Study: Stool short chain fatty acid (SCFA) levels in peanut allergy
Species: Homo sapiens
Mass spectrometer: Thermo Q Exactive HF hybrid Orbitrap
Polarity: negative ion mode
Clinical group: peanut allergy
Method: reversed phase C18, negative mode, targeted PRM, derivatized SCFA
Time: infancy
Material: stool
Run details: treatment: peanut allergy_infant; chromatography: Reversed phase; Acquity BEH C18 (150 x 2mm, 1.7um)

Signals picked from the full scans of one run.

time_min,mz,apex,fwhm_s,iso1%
7.05,460.8576,5.6e3,7,-
7.05,423.8435,4.7e3,2,-
7.05,180.9296,1.1e4,4,-
7.05,182.9212,9.9e3,4,-
7.05,199.8987,7.1e3,3,-
7.05,180.9121,6.3e3,31,-
7.06,478.1257,1.1e4,3,-
7.06,482.8781,6.0e3,3,-
7.06,422.9456,4.7e3,13,-
7.07,339.9112,7.8e3,21,-
7.07,201.9321,7.8e3,61,-
7.07,193.0502,6.8e3,8,-
7.07,295.8821,5.1e3,20,-
7.07,189.0528,4.9e3,39,-
7.07,213.1599,4.8e3,5,-
7.07,271.9023,5.6e3,6,-
7.07,292.8708,4.9e3,15,-
7.08,359.1408,8.8e3,4,-
7.08,164.0459,6.6e3,62,-
7.08,297.1481,6.1e3,3,-
7.08,168.9233,5.1e3,17,-
7.08,316.0943,8.7e3,2,-
7.08,362.1002,5.6e3,3,-
7.08,363.8764,5.3e3,5,-
7.08,441.8934,4.8e3,6,-
7.08,273.9188,1.1e4,64,-
7.08,298.8878,5.5e3,16,-
7.09,276.9222,5.3e3,5,-
7.09,287.0448,1.5e4,3,-
7.09,356.1219,1.5e4,3,-
7.09,182.9212,9.8e3,5,-
7.09,329.1028,7.6e3,3,-
7.09,218.9702,6.5e3,12,-
7.09,241.0391,5.9e3,3,-
7.09,198.0790,4.6e3,9,-
7.10,199.8992,9.7e3,5,-
7.10,192.9323,4.8e3,6,-
7.10,290.9495,4.7e3,11,-
7.10,159.9812,4.7e3,2,-
7.10,323.9008,6.3e3,11,-
7.10,169.0500,5.4e3,18,-
7.10,171.0194,5.4e3,5,-
7.11,276.9801,5.6e3,3,-
7.11,435.8947,4.9e3,4,-
7.11,263.8897,4.9e3,2,-
7.12,174.9970,2.2e4,5,-
7.12,181.0160,1.1e4,2,-
7.12,344.9796,4.8e3,13,-
7.12,396.8825,5.6e3,12,-
7.12,377.8444,4.9e3,7,-
7.13,384.8632,5.1e3,3,-
7.13,239.9352,4.6e3,6,-
7.14,292.9093,1.1e4,37,-
7.14,191.1073,5.2e3,5,-
7.14,227.0925,1.6e4,31,-
7.15,168.0020,5.1e3,9,-
7.15,199.9209,4.8e3,2,-
7.15,204.9664,1.2e4,65,-
7.15,184.8892,6.1e3,13,-
7.15,354.8962,5.9e3,7,-
7.15,355.8939,4.8e3,13,-
7.15,171.9404,4.8e3,5,-
7.15,235.9626,4.7e3,3,-
7.16,199.8992,9.9e3,3,-
7.16,340.0614,6.5e3,5,-
7.16,194.9664,5.9e3,22,-
7.16,343.8941,5.7e3,14,-
7.16,418.9120,4.8e3,4,-
7.16,423.8436,4.6e3,7,-
7.16,327.9744,1.5e4,67,-
7.16,207.9186,9.4e3,43,-
7.16,278.9714,6.3e3,32,-
7.16,276.9226,5.1e3,7,-
7.16,332.9326,4.8e3,5,-
7.17,402.8994,6.4e3,14,-
7.17,259.9196,5.7e3,3,-
7.17,261.8927,4.9e3,10,-
7.17,179.0344,4.8e3,13,-
7.17,369.9224,4.6e3,3,-
7.18,182.9212,1.4e4,11,-
7.18,323.9387,4.9e3,26,-
7.18,171.9465,4.7e3,3,-
7.18,382.9121,5.5e3,6,-
7.18,283.9297,5.1e3,7,-
7.18,224.8829,4.9e3,9,-
7.19,199.8990,9.1e3,3,-
7.19,249.9050,6.6e3,20,-
7.19,264.9096,5.9e3,23,-
7.20,180.0409,2.1e4,3,-
7.20,301.9186,2.0e4,67,-
7.20,475.8606,4.7e3,8,-
7.20,420.8419,2.1e4,65,-
7.20,200.9329,1.4e4,48,-
7.20,434.8737,5.3e3,9,-
7.20,237.9077,5.0e3,8,-
7.20,468.8976,4.8e3,5,-
7.20,256.9374,5.2e3,5,-
7.20,356.9246,4.9e3,6,-
7.21,199.0972,4.6e3,5,-
7.22,489.8302,6.2e3,18,-
7.22,198.9223,5.8e3,12,-
7.22,197.0428,5.1e3,2,-
7.22,421.8429,5.0e3,7,-
7.22,174.9964,2.4e4,13,-
7.22,235.9903,1.2e4,9,-
7.22,181.0157,1.2e4,9,-
7.22,216.9370,5.1e3,22,-
7.22,441.8933,5.0e3,11,-
7.22,263.8897,4.6e3,9,-
7.23,317.0896,7.7e3,3,-
7.23,249.0306,5.5e3,17,-
7.23,303.9324,4.8e3,8,-
7.23,288.9149,5.9e3,6,-
7.23,420.8603,5.3e3,5,-
7.23,498.8489,4.6e3,2,-
7.24,433.8374,5.4e3,3,-
7.24,199.8991,8.8e3,3,-
7.24,369.9223,5.2e3,2,-
7.25,242.8756,7.3e3,13,-
7.25,166.0139,5.9e3,12,-
7.25,492.8066,4.6e3,2,-
7.25,376.9045,9.3e3,59,-
7.25,366.8881,5.5e3,13,-
7.26,215.0097,2.7e4,4,-
7.26,199.8989,9.3e3,2,-
7.26,171.0194,6.7e3,8,-
7.26,239.9351,5.2e3,4,-
7.26,222.0884,5.3e3,9,-
7.26,160.8413,5.4e3,9,-
7.27,293.1260,1.9e4,3,-
7.27,222.9836,6.8e3,57,-
7.27,444.8917,5.7e3,6,-
7.28,229.8743,1.1e4,63,-
7.28,199.8991,8.7e3,4,-
7.28,154.0138,5.8e3,11,-
7.28,354.8972,5.6e3,5,-
7.28,377.8443,5.5e3,12,-
7.28,151.0392,1.0e4,5,-
7.28,177.9517,5.8e3,24,-
7.28,358.8615,5.3e3,3,-
7.28,166.9427,4.6e3,13,-
7.29,215.8683,2.9e4,63,-
7.29,172.9408,2.7e4,51,-
7.29,174.9141,2.6e4,6,-
7.29,380.0718,1.9e4,5,-
7.29,282.9500,1.3e4,64,-
7.29,180.9290,1.3e4,6,-
7.29,235.8613,1.2e4,6,-
7.29,174.9980,1.1e4,3,-
7.29,154.8977,1.0e4,64,-
7.29,196.9466,9.8e3,16,-
7.29,214.1446,8.3e3,5,-
7.29,417.9257,8.2e3,63,-
7.29,210.9369,7.0e3,35,-
7.29,366.9647,6.9e3,4,-
7.29,252.0991,6.4e3,2,-
7.29,235.9926,5.8e3,3,-
7.29,243.1239,5.8e3,12,-
7.29,460.8576,5.8e3,6,-
7.29,181.0172,5.7e3,2,-
7.29,178.9935,4.8e3,2,-
7.29,248.8906,4.6e3,5,-
7.30,182.0645,1.3e4,3,-
7.30,365.9755,9.0e3,3,-
7.30,478.9888,8.4e3,4,-
7.30,402.0538,6.6e3,3,-
7.30,390.1679,5.6e3,2,-
7.30,158.0144,5.5e3,17,-
7.30,304.0523,2.8e4,4,-
7.30,330.0777,2.4e4,4,-
7.30,267.0761,1.5e4,4,-
7.30,303.9324,6.6e3,9,-
7.30,327.8975,6.5e3,63,-
7.30,271.9022,6.0e3,2,-
7.30,168.9232,5.5e3,9,-
7.31,302.0399,1.4e4,4,-
7.31,384.8631,5.5e3,14,-
7.31,237.9562,5.3e3,22,-
7.31,363.9781,1.2e4,4,-
7.31,235.0492,6.0e3,3,-
7.32,179.0457,1.7e4,3,-
7.32,411.0015,9.1e3,4,-
7.32,351.9013,7.9e3,62,-
7.32,366.9313,7.8e3,18,-
7.32,324.8592,6.5e3,49,-
7.32,298.8878,5.3e3,4,-
7.32,156.9868,5.1e3,5,-
7.32,346.0049,4.9e3,3,-
7.32,163.0394,4.9e3,3,-
7.32,303.0586,1.1e4,4,-
7.32,180.8125,5.8e3,4,-
7.32,348.0029,5.3e3,3,-
7.32,305.0559,5.2e3,1,-
7.32,422.9457,4.8e3,3,-
7.32,199.0584,4.7e3,6,-
7.32,300.9196,4.7e3,2,-
7.32,240.9249,4.7e3,3,-
7.33,225.9156,6.9e3,22,-
7.33,400.9726,6.5e3,4,-
7.33,355.8558,5.6e3,35,-
7.33,217.8654,1.9e4,62,-
7.33,296.0212,1.2e4,3,-
7.33,389.8923,7.8e3,46,-
7.33,298.0183,5.1e3,1,-
7.34,205.8395,1.5e4,61,-
7.34,323.0403,9.3e3,3,-
7.34,254.9418,7.0e3,14,-
7.34,193.9263,5.8e3,31,-
7.34,292.8709,4.6e3,8,-
7.34,187.8732,5.2e3,15,-
7.34,284.9324,5.0e3,14,-
7.35,307.8564,1.5e4,66,-
7.35,199.8990,9.2e3,2,-
7.35,456.1916,7.4e3,3,-
7.35,207.9758,5.7e3,32,-
7.35,187.8884,5.4e3,6,-
7.35,174.9335,5.1e3,3,-
7.35,174.9146,2.4e4,3,-
7.35,483.2106,1.5e4,3,-
7.35,235.8622,1.3e4,5,-
7.35,223.9020,9.2e3,42,-
7.35,181.0167,8.2e3,2,-
7.35,272.9446,7.1e3,32,-
7.35,415.8673,6.6e3,36,-
7.36,199.8987,9.3e3,2,-
7.36,191.1073,4.6e3,3,-
7.36,245.1396,4.5e3,7,-
7.37,256.9209,7.9e3,29,-
7.38,441.8934,5.2e3,7,-
7.38,224.8829,4.8e3,4,-
7.38,215.0097,1.8e4,4,-
7.38,267.8872,6.1e3,26,-
7.38,422.9456,5.0e3,5,-
7.38,160.8413,4.9e3,11,-
7.38,174.9975,1.8e4,3,-
7.38,199.8990,1.1e4,4,-
7.38,235.9919,9.7e3,3,-
7.38,359.1407,5.4e3,3,-
7.38,420.8603,5.3e3,7,-
7.38,343.8942,4.6e3,1,-
7.39,249.9051,6.1e3,13,-
7.39,311.1692,5.9e3,11,-
7.39,396.8824,4.6e3,6,-
7.39,282.1099,7.5e3,3,-
7.39,167.0707,5.6e3,32,-
7.39,363.8894,4.6e3,3,-
7.40,174.9151,2.1e4,4,-
7.40,296.1447,2.0e4,3,-
7.40,174.9957,1.5e4,1,-
7.40,333.8956,7.7e3,54,-
7.40,222.8859,6.4e3,41,-
7.41,366.8881,6.0e3,6,-
7.41,220.9128,5.5e3,26,-
7.41,165.9300,5.2e3,18,-
7.42,288.9150,5.3e3,21,-
7.42,226.9275,5.0e3,4,-
7.42,199.0585,4.6e3,5,-
7.42,340.0225,8.5e3,3,-
7.42,489.8302,5.2e3,7,-
7.43,322.1957,7.8e3,17,-
7.43,339.9105,7.5e3,16,-
7.43,166.0139,6.2e3,19,-
7.43,411.8554,5.7e3,20,-
7.43,249.0302,5.4e3,25,-
7.43,443.8317,5.1e3,14,-
7.43,237.9077,4.9e3,11,-
7.43,162.9818,4.6e3,2,-
7.43,181.0156,1.1e4,16,-
7.43,293.1260,6.8e3,3,-
7.43,280.9386,5.7e3,51,-
7.43,363.8764,5.2e3,4,-
7.43,168.0020,4.8e3,8,-
7.43,378.2154,4.7e3,2,-
7.43,169.0864,4.6e3,2,-
7.44,199.0972,5.9e3,19,-
7.44,271.9248,5.5e3,27,-
7.44,171.0194,5.7e3,9,-
7.44,380.9235,5.5e3,23,-
7.45,193.0502,5.4e3,11,-
7.45,344.9796,4.6e3,5,-
7.45,174.9967,2.3e4,4,-
7.45,310.1050,1.9e4,3,-
7.45,235.9903,1.3e4,17,-
7.45,207.9841,5.7e3,27,-
7.45,482.8781,5.7e3,24,-
7.46,365.8894,1.1e4,2,-
7.46,489.8302,6.3e3,16,-
7.46,242.8760,6.1e3,8,-
7.46,199.8991,1.1e4,3,-
7.46,389.1802,1.0e4,16,-
7.47,174.9132,1.4e4,3,-
7.47,325.0981,1.0e4,3,-
7.47,339.9103,9.2e3,26,-
7.47,261.8927,5.5e3,23,-
7.47,162.8384,4.9e3,9,-
7.47,434.8737,4.7e3,5,-
7.47,178.0252,1.8e4,3,-
7.47,177.9517,5.8e3,3,-
7.47,256.9374,5.5e3,22,-
7.47,441.8932,5.1e3,5,-
7.48,384.8756,6.5e3,30,-
7.48,343.8941,5.5e3,27,-
7.48,369.9061,1.1e4,65,-
7.48,276.9226,5.9e3,7,-
7.48,345.8647,4.7e3,8,-
7.49,320.9041,9.3e3,34,-
7.49,154.0138,5.7e3,9,-
7.49,180.8126,5.1e3,10,-
7.50,199.8989,8.6e3,3,-
7.50,270.9489,4.9e3,20,-
7.50,166.9427,4.7e3,11,-
7.50,156.9868,4.6e3,7,-
7.50,265.8513,7.8e3,47,-
7.50,214.9485,4.8e3,24,-
7.51,196.9462,9.1e3,3,-
7.51,205.0116,8.3e3,17,-
7.51,366.8881,6.0e3,5,-
7.51,183.9127,4.9e3,3,-
7.52,390.0483,9.2e3,4,-
7.52,333.0928,6.4e3,3,-
7.52,199.0585,4.7e3,6,-
7.52,385.9808,1.2e4,3,-
7.52,416.0419,8.5e3,3,-
7.52,466.9833,6.4e3,4,-
7.52,432.0145,5.0e3,3,-
7.52,216.9665,4.9e3,9,-
7.53,174.9963,2.2e4,12,-
7.53,344.0424,1.1e4,3,-
7.53,284.0682,8.9e3,4,-
7.53,498.9943,6.0e3,3,-
7.53,267.8483,5.5e3,33,-
7.53,468.0645,5.0e3,2,-
7.53,382.9747,2.9e4,4,-
7.53,477.0121,2.6e4,3,-
7.53,287.0811,2.5e4,3,-
7.53,384.9724,2.1e4,4,-
7.53,383.9830,1.5e4,3,-
7.53,458.9517,6.8e3,4,-
7.53,171.0194,6.5e3,3,-
7.53,449.0173,5.9e3,3,-
7.53,475.8606,5.3e3,28,-
7.53,422.9460,5.3e3,16,-
7.53,173.1178,4.5e3,15,-
7.54,182.9212,1.0e4,15,-
7.54,415.0122,8.2e3,2,-
7.54,370.1163,7.5e3,4,-
7.54,231.9556,6.9e3,33,-
7.54,177.9517,6.4e3,29,-
7.54,371.0616,6.2e3,2,-
7.54,323.9387,5.8e3,5,-
7.54,388.0093,5.7e3,2,-
7.54,276.9801,4.6e3,12,-
7.54,456.9546,9.2e3,4,-
7.54,224.8829,4.6e3,14,-
7.55,363.8892,6.0e3,4,-
7.55,226.1106,5.0e3,8,-
7.55,220.9128,4.9e3,6,-
7.55,384.8755,4.7e3,4,-
7.55,363.8762,4.6e3,5,-
7.56,196.0248,1.2e4,4,-
7.57,160.8413,4.6e3,7,-
7.58,199.8990,1.0e4,5,-
7.58,208.0361,7.4e3,4,-
7.58,209.0850,4.7e3,8,-
7.59,271.9248,6.2e3,16,-
7.59,391.8974,5.0e3,8,-
7.59,330.8996,1.6e4,67,-
7.59,384.8632,5.5e3,1,-
7.59,193.0502,5.1e3,3,-
7.59,435.8948,4.7e3,5,-
7.60,207.9758,4.9e3,26,-
7.61,232.9528,5.8e3,2,-
7.61,382.8620,4.8e3,6,-
7.61,215.0097,2.9e4,1,-
7.61,199.9394,5.2e3,25,-
7.61,180.9121,4.6e3,8,-
7.61,301.0310,4.6e3,8,-
7.62,414.8906,7.6e3,52,-
7.62,290.9495,4.9e3,28,-
7.62,240.0450,3.0e4,4,-
7.63,168.0296,1.0e4,28,-
7.63,199.8992,8.2e3,4,-
7.63,183.9126,7.0e3,5,-
7.63,324.9430,6.8e3,53,-
7.63,300.9196,5.0e3,7,-
7.64,316.9067,4.5e3,10,-
7.64,216.9665,5.2e3,7,-
7.65,402.8994,5.1e3,13,-
7.65,259.9096,1.6e4,67,-
7.65,204.9367,5.5e3,22,-
7.66,377.8444,6.4e3,26,-
7.66,354.8963,4.9e3,4,-
7.66,271.9023,5.1e3,24,-
7.67,339.9114,7.8e3,27,-
7.67,199.8988,7.4e3,3,-
7.67,166.0138,5.7e3,5,-
7.67,267.8872,5.6e3,23,-
7.67,366.8880,4.9e3,6,-
7.67,171.1021,1.6e4,27,-
7.67,198.9223,7.0e3,6,-
